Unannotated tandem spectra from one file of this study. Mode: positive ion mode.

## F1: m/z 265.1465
strong (>30%): 133.087 89.061 85.102 71.086 69.071 59.059
medium (5-30%): 97.102 95.086 81.070
weak (<5%): 101.073

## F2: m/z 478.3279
strong (>30%): 184.074
weak (<5%): 185.078 89.061 85.102

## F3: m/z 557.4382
strong (>30%): 102.128
medium (5-30%): 550.630 533.370 489.344 445.317 401.290 355.072 172.117 133.087 116.053 89.061 85.102 71.086 59.059
weak (<5%): 130.160 103.132 83.062 74.097 73.048 69.071

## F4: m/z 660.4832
strong (>30%): 102.128
medium (5-30%): 577.397 533.370 489.344 445.317 401.290 371.164 355.072 157.085 57.071
weak (<5%): 625.490 622.427 608.382 498.314 103.132 83.086 73.048 69.071 59.059

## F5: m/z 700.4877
strong (>30%): 102.128
medium (5-30%): 685.440 665.448 621.423 577.397 550.630 533.370 489.344 445.317 401.290 371.164 355.072 172.117 157.085 133.087 116.053 89.061 85.102 71.086 59.059
weak (<5%): 625.494 130.160 103.132 83.062 74.097 73.048 69.071

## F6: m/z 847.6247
strong (>30%): 797.530 715.550 709.476 685.440 665.448 621.423 577.397 533.370 489.344 57.035
medium (5-30%): 847.635 841.556 753.503 608.382 586.367 564.354 559.138 542.341 445.317 401.290 355.072 157.085 103.132 85.066 83.062 74.050 71.086 69.071

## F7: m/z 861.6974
strong (>30%): 102.128
medium (5-30%): 841.556 797.530 753.503 715.550 709.476 685.440 665.448 621.423 577.397 550.630 533.370 489.344 445.317 401.290 371.164 355.072 89.061 85.102 71.086
weak (<5%): 847.635 133.087 103.132 83.086 74.097 73.048 69.071 59.059

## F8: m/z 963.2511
strong (>30%): 797.530 715.551 709.476 665.448 621.423 577.397 533.370 489.344 445.317 89.060 57.035
medium (5-30%): 929.609 885.584 847.636 841.555 753.503 686.444 625.491 401.290 355.072 281.052 133.087 100.076 85.102 83.062 73.048 71.086 69.071

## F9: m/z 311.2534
strong (>30%): 102.128
medium (5-30%): 172.117 157.085 133.087 116.053 103.132 89.060 71.086 59.060 57.071
weak (<5%): 130.160 85.102 83.061 74.097 73.048 69.071

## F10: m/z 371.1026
strong (>30%): 133.087 89.060 85.102 73.048 69.071
medium (5-30%): 267.000 104.108 97.102 95.086 81.070
weak (<5%): 177.114 109.102

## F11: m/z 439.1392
strong (>30%): 184.074
weak (<5%): 185.078 89.060

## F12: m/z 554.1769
strong (>30%): 184.074
weak (<5%): 185.078 89.060

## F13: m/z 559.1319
strong (>30%): 133.087 89.060 85.102 73.048 69.071
medium (5-30%): 559.138 542.842 267.000 117.092 97.102 95.086 81.070
weak (<5%): 536.613 177.114 109.102 83.061

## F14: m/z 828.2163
strong (>30%): 184.074
medium (5-30%): 782.570 102.128 57.071
weak (<5%): 808.585 797.531 786.602 760.586 753.502 715.552 709.476 685.440 665.448 621.423 577.397 533.370 489.344 445.318 371.164 185.078 89.060

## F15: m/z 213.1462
strong (>30%): 184.074
medium (5-30%): 102.128 57.071
weak (<5%): 185.078 89.061 85.102 71.086

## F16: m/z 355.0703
strong (>30%): 184.074
weak (<5%): 185.078 89.061 85.102 71.086

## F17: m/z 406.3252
strong (>30%): 184.074
weak (<5%): 185.078 89.061 85.102 71.086

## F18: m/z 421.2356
strong (>30%): 57.071
medium (5-30%): 401.290 355.072 281.052 221.086 172.117 116.053 103.132 73.048 58.067
weak (<5%): 311.294 147.066 117.092

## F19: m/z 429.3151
strong (>30%): 102.128
medium (5-30%): 401.290 371.164 355.072 157.085 71.086
weak (<5%): 103.132 85.102 83.061 74.097 69.071 59.059

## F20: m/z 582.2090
strong (>30%): 184.074
weak (<5%): 185.078 89.061 85.102 71.086

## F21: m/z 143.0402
strong (>30%): 102.128 89.061 84.045 57.071
weak (<5%): 71.064 58.066

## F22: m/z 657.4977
strong (>30%): 621.423 577.396 533.370 489.343 445.317 401.290 355.072 133.087 89.061 85.065 83.061 73.048 71.086 69.071
medium (5-30%): 657.506 625.489 559.138 429.091 281.052 147.066 117.092 97.102 95.086 81.032 58.067 55.055
weak (<5%): 311.295 109.102

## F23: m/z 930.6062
strong (>30%): 797.529 715.551 709.475 665.448 621.423 577.396 533.370 489.343 445.317 57.035
medium (5-30%): 885.584 847.629 841.556 753.502 625.489 550.630 401.290 355.072 281.052 221.086 172.116 116.053 73.048 58.067
weak (<5%): 747.549 697.445 691.149 429.091

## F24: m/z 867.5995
strong (>30%): 184.074
medium (5-30%): 782.570
weak (<5%): 808.586 797.529 786.601 760.584 753.502 371.164 185.078 89.060 85.102 71.086

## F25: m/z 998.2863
strong (>30%): 885.585 841.556 797.529 753.502 709.476 665.448 621.422 577.397 533.370 489.344 445.317 401.291 355.072 89.060 85.066 83.061 71.086 59.059
medium (5-30%): 989.763 929.609 911.730 883.701 847.635 281.052 221.085 95.086 73.048 69.071

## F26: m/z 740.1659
strong (>30%): 102.128
medium (5-30%): 715.548 685.439 665.448 621.423 577.397 533.370 489.344 401.291 355.072 157.085
weak (<5%): 710.479 625.487 550.630 130.160 103.132 74.097 69.071

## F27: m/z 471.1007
strong (>30%): 355.072 133.087 89.061 85.102 83.086 73.048 71.086 69.071
medium (5-30%): 429.093 311.295 281.052 117.092 97.102 95.086 81.070
weak (<5%): 283.264 267.001 262.253 177.113 109.103

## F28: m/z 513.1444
strong (>30%): 184.074 102.128
weak (<5%): 489.344 445.317 371.164 185.077 89.061 85.102 71.086

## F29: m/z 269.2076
strong (>30%): 184.074
weak (<5%): 185.078 89.061 85.102 71.086

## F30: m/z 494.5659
strong (>30%): 184.074 102.128
medium (5-30%): 57.071
weak (<5%): 489.344 445.317 371.164 355.072 185.078 89.061 85.102 71.086

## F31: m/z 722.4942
strong (>30%): 102.128
medium (5-30%): 715.551 709.476 685.440 665.449 621.423 577.396 533.370 489.344 445.317 401.291 371.164 355.072 157.085 71.086
weak (<5%): 625.490 550.630 130.160 103.132 85.102 83.061 74.097 73.048 69.071 59.059

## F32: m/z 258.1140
strong (>30%): 102.128
medium (5-30%): 172.117
weak (<5%): 157.085 130.160 103.132 74.097

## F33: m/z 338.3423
strong (>30%): 102.128
medium (5-30%): 71.086 57.071
weak (<5%): 157.085 103.132 85.102 83.086 73.048 69.071 59.058

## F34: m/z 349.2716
strong (>30%): 184.074 102.128
weak (<5%): 89.060 71.086

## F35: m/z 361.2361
strong (>30%): 102.128
medium (5-30%): 355.072
weak (<5%): 103.132

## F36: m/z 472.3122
strong (>30%): 184.074
weak (<5%): 185.078 89.060 85.102 71.086

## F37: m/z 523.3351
strong (>30%): 116.053 57.035
medium (5-30%): 415.189 355.072 172.117 100.076 73.048 71.086 69.071
weak (<5%): 429.092 402.294 281.052 221.086 173.119 156.139 147.066 117.057 58.068 55.055

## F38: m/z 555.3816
strong (>30%): 102.128
medium (5-30%): 533.371 489.344 445.317 371.164 355.072 71.086
weak (<5%): 550.630 401.291 157.085 130.160 103.132 85.102 83.061 74.097 73.048 69.071 59.059

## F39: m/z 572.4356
strong (>30%): 533.371 57.035
medium (5-30%): 489.344 445.317 401.291 355.072 85.102 83.061 73.048 71.086 69.071
weak (<5%): 429.092 281.052 147.066 117.057 81.032 58.068 55.055

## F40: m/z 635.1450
strong (>30%): 621.423 577.396 533.371 489.344 445.317 401.291 355.072 133.087 85.102 71.086
medium (5-30%): 429.092 281.052 221.086 147.066 95.087 81.070 73.048 58.068 55.055
weak (<5%): 579.400 425.447 311.295 283.265 264.270 186.223

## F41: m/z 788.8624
strong (>30%): 102.128
medium (5-30%): 753.502 715.551 709.475 685.440 665.448 621.423 577.396 533.371 489.344 445.317 371.164
weak (<5%): 781.195 625.488 550.630 401.291 355.072 157.085 130.160 103.132 83.061 74.097 73.048 59.059

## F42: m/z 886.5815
strong (>30%): 871.579 841.557 797.530 753.502 715.551 709.475 665.448 621.423 577.396 550.630 533.371 489.344 445.317 401.291 355.072
medium (5-30%): 847.629 747.540 697.449 687.448 429.092 281.052 221.086 147.066 117.057 103.132 58.068
weak (<5%): 691.146 311.295

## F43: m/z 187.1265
strong (>30%): 184.074
weak (<5%): 185.078 89.061 85.102 71.086

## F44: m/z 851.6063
strong (>30%): 184.074 102.128
medium (5-30%): 782.570 685.439
weak (<5%): 841.557 808.588 797.530 760.584 753.502 715.550 709.475 665.449 621.423 577.396 533.370 489.344 445.317 401.291 371.164 355.072 185.078 89.061 85.102 71.086

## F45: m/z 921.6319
strong (>30%): 102.128 57.071
medium (5-30%): 841.557 797.530 753.502 715.550 709.475 665.449 621.423 577.396 533.370 489.344 445.317 401.291 172.117 116.053 89.061 71.086
weak (<5%): 885.584 872.581 781.195 686.443 355.072 133.087 85.102 83.061 74.097 73.048

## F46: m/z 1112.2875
strong (>30%): 116.053 102.128 57.071
medium (5-30%): 871.579 753.502 715.551 709.475 685.439 665.448 621.423 577.396 533.370 489.344 445.317 415.190 172.117 71.086
weak (<5%): 797.530 781.195 625.488 401.290 355.071 130.160 117.057 103.132 83.061 74.097 69.071

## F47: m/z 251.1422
strong (>30%): 184.074
weak (<5%): 185.078 89.061 85.102 71.086

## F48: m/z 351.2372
strong (>30%): 184.074 102.128
medium (5-30%): 172.117 57.071
weak (<5%): 185.078 103.132 89.061 85.102 83.061 71.086

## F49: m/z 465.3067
strong (>30%): 184.074
medium (5-30%): 172.117 116.053 57.071
weak (<5%): 445.317 415.190 401.290 355.071 185.078 89.061 71.086

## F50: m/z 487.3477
strong (>30%): 89.060 57.034
medium (5-30%): 445.317 401.290 355.072 73.048 69.071 58.067
weak (<5%): 281.054 221.086 117.092 81.032

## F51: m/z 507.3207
strong (>30%): 57.071
medium (5-30%): 489.344 445.317 117.056
weak (<5%): 100.076 73.047 69.071 58.070 55.055
